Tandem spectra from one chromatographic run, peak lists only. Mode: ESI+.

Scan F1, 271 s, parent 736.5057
184.0693 33
285.2425 8
311.2587 92
337.2741 11
398.3004 4
553.4371 5
595.5203 5
621.5291 9
677.5065 13
678.4901 14
683.4785 11
701.4830 16
701.5375 9
719.4821 24
719.5098 14
736.4997 100

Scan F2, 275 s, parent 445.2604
59.0638 8
111.0469 5
164.9890 9
178.9995 16
247.0715 10
410.3629 8
410.3769 7
427.2504 100
427.3924 7
428.3670 9
428.3919 12

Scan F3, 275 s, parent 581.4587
59.0628 8
213.0753 3
301.1401 8
301.1523 12
302.1441 16
302.1663 1
303.1522 22
319.1570 2
563.4327 2
564.4064 1
581.4502 100

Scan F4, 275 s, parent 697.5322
59.0643 6
307.1469 1
307.2131 1
360.3188 1
419.3596 4
419.3943 2
441.2847 2
455.1898 3
456.2052 1
512.2659 1
568.3179 2
577.5153 3
580.5312 2
582.5525 3
599.5103 3
624.3636 2
624.3914 3
624.4214 4
679.5853 1
680.4442 14
680.4724 14
680.5367 2
697.5225 100

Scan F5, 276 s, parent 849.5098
184.0718 16
269.2327 4
349.2570 4
383.2525 4
385.2738 100
386.2803 6
465.2607 8
521.2639 6
571.4836 9
572.4664 16
572.4885 13
666.5151 8
762.4611 5
789.4944 12
790.4980 15
831.4874 8
831.5201 8
831.5720 41
832.5061 5
849.5035 78

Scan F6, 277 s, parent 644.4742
133.0831 3
177.1096 3
253.2841 1
353.2176 2
353.3205 1
371.2491 2
399.2888 4
425.3196 2
441.2765 2
451.3831 10
453.4036 3
455.3487 2
459.2800 5
467.3886 2
479.3662 6
481.3816 1
563.4500 6
581.4364 22
591.4720 1
591.4823 3
609.4258 15
609.4632 2
609.4847 1
627.4497 2
627.4904 1
644.4820 100

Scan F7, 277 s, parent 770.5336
59.0631 1
184.0719 4
311.2616 1
312.2600 1
352.3557 2
375.2593 1
414.2644 1
496.3668 1
565.4969 1
585.4875 1
587.4633 11
629.4713 1
629.5005 1
629.5619 1
655.5515 1
711.4565 12
711.4926 2
752.5115 2
752.5506 1
752.6057 1
753.3888 1
770.5261 100

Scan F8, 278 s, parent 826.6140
149.0216 18
167.0317 6
184.0722 29
275.1615 6
279.1576 8
391.2826 100
419.3155 87
641.5186 4
667.5257 11
808.5710 40

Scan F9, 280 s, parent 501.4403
59.0617 8
59.0676 4
111.0935 7
428.3637 12
441.3001 83
442.2963 9
484.3940 8
501.4415 100

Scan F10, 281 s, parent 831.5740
413.2659 100
441.2970 96
831.5748 94

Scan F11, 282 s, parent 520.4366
102.1272 100
419.3107 7
446.3812 5
446.4012 4
447.3992 9
520.4352 91

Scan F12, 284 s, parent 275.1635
98.9747 15
113.9517 73
131.9603 6
154.9756 25
154.9877 9
168.9408 26
258.1375 73
275.1601 100

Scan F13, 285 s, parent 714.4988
149.0219 11
184.0732 6
205.0851 10
275.1619 6
279.1606 27
419.3159 100
714.5079 63

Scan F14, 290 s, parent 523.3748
59.0667 1
132.1350 1
149.0941 1
155.0317 4
369.3473 1
403.2166 1
441.2987 17
463.2336 1
505.3970 1
505.4573 4
506.3779 1
523.3757 100

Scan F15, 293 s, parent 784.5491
184.0720 7
301.2221 1
339.2924 1
365.3231 1
375.2523 2
377.2760 1
383.3341 1
384.3308 1
403.2778 1
516.2586 1
601.4822 2
601.5207 1
625.5139 7
643.5319 14
725.4564 1
725.4943 1
725.5341 1
726.4892 3
726.5255 1
748.5145 1
748.5483 1
766.5507 19
767.5314 1
784.5558 100

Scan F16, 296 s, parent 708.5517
184.0752 10
227.2007 2
279.1420 1
311.2479 1
313.2736 4
319.2254 1
341.3090 1
344.2520 1
430.2411 3
464.3482 1
517.4322 1
517.4680 5
523.4663 2
549.4706 2
549.4919 6
567.4222 1
567.4814 7
567.5056 8
575.5063 1
593.5115 8
593.5512 2
610.5454 1
650.4119 1
691.4074 3
691.4761 4
706.2628 1
708.5427 100

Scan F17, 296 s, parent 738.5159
184.0732 2
285.2445 16
311.2581 42
313.2724 50
339.2900 15
375.2515 11
549.4906 5
597.4849 11
623.5183 2
703.4894 8
720.4904 3
721.4978 27
738.5096 100

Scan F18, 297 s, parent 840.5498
149.0220 19
167.0312 5
184.0728 14
275.1636 4
279.1600 10
337.2740 13
338.2788 18
339.2802 7
387.2863 8
388.2940 16
389.2978 10
391.2870 97
408.3148 4
433.3311 100
450.3425 5
655.5616 30
753.5576 6
763.6121 4
764.5430 5
780.5059 6
781.4905 5
782.5358 6
782.5735 10
822.5569 12
822.6027 7
822.6359 5
823.5447 15

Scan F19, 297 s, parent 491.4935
59.0626 53
101.1082 4
123.1182 2
352.3572 2
418.4046 9
474.3251 3
474.4705 3
491.4933 100

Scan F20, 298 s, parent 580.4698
59.0615 5
104.1057 1
184.0714 2
301.1417 29
302.1441 26
545.5110 2
580.4651 100

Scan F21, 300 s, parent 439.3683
59.0623 21
88.1125 8
121.1005 1
135.1183 2
163.1441 3
173.0411 1
175.1436 1
286.1703 1
299.1807 2
313.1917 4
379.1399 2
381.2983 2
381.3141 2
398.2976 2
421.2871 2
421.3474 5
439.3669 100

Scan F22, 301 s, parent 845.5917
363.2890 3
413.2654 61
455.3127 69
785.4669 5
845.5862 100

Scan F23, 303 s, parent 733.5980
184.0724 22
301.1410 31
455.3132 100
548.4750 4
592.5053 4
675.5432 74

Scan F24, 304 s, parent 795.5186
184.0755 4
313.2744 52
385.2734 32
455.3163 4
456.3133 2
517.4707 32
610.4924 3
623.5000 4
638.4403 4
654.5565 3
678.5020 3
697.5259 10
700.4796 3
736.4535 4
737.5126 14
737.5674 4
759.4955 2
777.5091 8
777.5482 3
778.5064 2
795.5280 100

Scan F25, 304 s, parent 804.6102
184.0731 10
339.2881 1
340.2934 1
386.2748 1
413.2673 8
414.2699 7
601.5186 2
619.5320 7
621.4935 1
645.5025 1
663.4866 2
681.5159 1
745.4756 2
746.5323 2
761.4648 1
786.5410 2
786.6046 4
804.6078 100

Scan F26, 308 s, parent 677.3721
184.0723 100
185.0756 37
186.0748 14
338.3426 4
340.3550 8
517.4749 4
519.4867 8
579.4772 4
579.5240 31
675.3273 5
675.4171 8

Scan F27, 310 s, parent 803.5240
184.0725 33
185.0745 4
311.2442 5
339.2890 100
385.2755 58
413.2677 90
519.4875 5
716.5206 6
785.5174 15
785.5831 52

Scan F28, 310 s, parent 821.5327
339.2899 93
385.2747 54
649.5224 4
803.5222 8
821.5425 100

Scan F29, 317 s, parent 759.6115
184.0736 27
574.4896 11
618.5161 17
701.5609 100
741.5294 6

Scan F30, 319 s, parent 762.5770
184.0731 16
621.5424 5
704.5217 100
762.5734 28

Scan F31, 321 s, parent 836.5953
184.0728 16
576.5087 4
651.5263 17
778.5369 100
818.6092 5
836.6000 40

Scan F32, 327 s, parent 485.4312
59.0632 25
266.2720 3
468.3843 5
468.4561 2
485.4354 100

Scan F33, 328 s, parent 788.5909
184.0728 15
599.5029 41
730.5374 100
771.5168 4
788.5828 23

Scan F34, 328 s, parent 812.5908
184.0724 14
626.5196 5
627.5232 27
754.5393 100

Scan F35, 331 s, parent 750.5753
184.0723 19
692.5226 100
750.5670 43

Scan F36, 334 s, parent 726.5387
146.9811 11
184.0720 27
521.4556 26
537.4870 100
543.4346 88
585.4765 9
667.4316 100
709.5060 11

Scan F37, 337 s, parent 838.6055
184.0733 12
653.5425 7
780.5535 100
838.6030 25

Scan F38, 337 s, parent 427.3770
93.0683 5
121.0985 9
139.1119 12
149.0915 3
185.1178 72
203.1239 4
293.1849 6
297.2379 15
315.2503 16
319.1960 3
319.2050 5
397.7515 4
410.3849 5
410.4011 5
410.4173 9
427.3830 100

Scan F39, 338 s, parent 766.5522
184.0737 4
311.2580 7
313.2732 54
339.2893 48
341.3033 13
359.2570 3
375.2527 4
390.2757 3
577.5137 3
607.5076 3
625.5194 12
713.5160 6
731.5205 10
748.5240 19
749.5311 26
766.5441 100

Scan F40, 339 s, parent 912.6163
184.0726 8
635.5391 32
854.5743 100
895.5602 12
912.6236 29

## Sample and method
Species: Mus musculus
Run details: genotype: wild type; material: macrophages; treatment: BSA (control); method: QTOF positive mode
Title: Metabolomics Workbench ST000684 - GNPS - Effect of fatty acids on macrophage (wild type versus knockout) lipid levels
